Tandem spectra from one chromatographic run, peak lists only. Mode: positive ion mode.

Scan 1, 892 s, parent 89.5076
|Peak m/z|I(rel)|
|:-:|:-:|
|88.005|3|
|87.005|100|
|86.007|2|
|77.999|16|

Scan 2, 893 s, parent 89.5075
|Peak m/z|I(rel)|
|:-:|:-:|
|87.004|100|
|86.008|5|
|77.999|13|
|77.003|2|

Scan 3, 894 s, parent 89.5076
|Peak m/z|I(rel)|
|:-:|:-:|
|87.005|100|
|86.007|3|
|82.997|3|
|77.999|23|

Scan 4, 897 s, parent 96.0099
|Peak m/z|I(rel)|
|:-:|:-:|
|96.010|26|
|88.005|5|
|87.005|100|
|86.007|4|
|82.997|11|
|77.999|34|
|77.001|5|

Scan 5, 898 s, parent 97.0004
|Peak m/z|I(rel)|
|:-:|:-:|
|95.011|9|
|87.005|100|
|78.001|10|

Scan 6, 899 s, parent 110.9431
|Peak m/z|I(rel)|
|:-:|:-:|
|108.959|6|
|100.948|12|
|99.949|77|
|98.943|4|
|97.011|13|
|96.012|12|
|90.948|17|
|89.965|5|
|88.004|14|
|87.005|100|
|86.006|7|
|84.001|8|
|81.937|4|
|77.997|18|

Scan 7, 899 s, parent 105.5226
|Peak m/z|I(rel)|
|:-:|:-:|
|98.011|3|
|97.981|3|
|96.999|2|
|96.010|17|
|89.990|3|
|89.006|2|
|88.005|11|
|87.060|3|
|87.028|3|
|87.005|100|
|86.008|5|
|85.008|3|
|82.997|13|
|78.998|3|
|78.000|41|

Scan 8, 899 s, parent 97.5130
|Peak m/z|I(rel)|
|:-:|:-:|
|96.012|10|
|90.955|7|
|88.953|9|
|88.018|10|
|87.005|100|

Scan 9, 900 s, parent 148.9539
|Peak m/z|I(rel)|
|:-:|:-:|
|146.972|10|
|144.019|10|
|143.979|11|
|142.940|16|
|141.959|11|
|137.971|14|
|135.926|12|
|133.961|43|
|132.958|21|
|131.055|9|
|130.968|20|
|128.951|38|
|123.966|100|
|108.918|9|
|107.951|10|
|105.963|14|
|102.944|11|
|84.960|9|

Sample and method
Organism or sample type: Citrus sinensis
MS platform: maXis 4G
Preparation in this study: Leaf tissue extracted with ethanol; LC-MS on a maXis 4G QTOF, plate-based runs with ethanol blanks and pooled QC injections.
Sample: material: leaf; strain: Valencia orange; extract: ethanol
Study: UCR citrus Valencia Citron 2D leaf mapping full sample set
